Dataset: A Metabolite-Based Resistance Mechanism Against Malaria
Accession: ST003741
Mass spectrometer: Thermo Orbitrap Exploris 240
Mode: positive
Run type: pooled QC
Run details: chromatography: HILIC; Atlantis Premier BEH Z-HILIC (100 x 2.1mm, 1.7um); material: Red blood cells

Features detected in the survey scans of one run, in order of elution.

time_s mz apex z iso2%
945 796.2635 6.1e5 - -
945 840.1661 5.4e5 - -
945 892.1149 4.5e5 - -
945 798.1585 3.9e5 - -
945 891.5266 3.2e5 - -
945 857.7690 3.1e5 - -
945 802.3662 2.5e5 - -
945 888.4094 2.3e5 - -
945 90.0547 2.3e5 - -
945 795.4731 2.3e5 - -
945 885.7414 2.1e5 - -
945 896.3475 2.1e5 - -
945 802.2605 1.6e5 - -
946 797.5278 4.8e5 - -
946 892.9384 3.6e5 - -
946 756.4493 3.5e5 - -
946 891.3533 3.3e5 - -
946 890.1166 2.9e5 - -
946 885.5216 2.8e5 - -
946 882.4083 2.5e5 - -
946 805.6868 2.4e5 - -
946 760.1478 2.1e5 - -
946 892.2339 3.2e5 - -
946 799.8393 3.2e5 - -
946 799.6844 2.7e5 - -
946 755.1490 2.6e5 - -
946 839.4419 2.5e5 3 -
946 885.4643 2.4e5 - -
946 887.5260 2.3e5 - -
946 844.1087 2.2e5 - -
946 802.4193 1.9e5 - -
946 836.9984 1.9e5 2 -
947 779.6085 6.6e5 - -
947 892.1749 5.3e5 - -
947 889.9987 5.3e5 - -
947 888.3508 4.9e5 1 -
947 796.3153 4.9e5 - -
947 756.4998 3.5e5 - -
947 894.3475 3.5e5 - -
947 759.1507 3.5e5 2 -
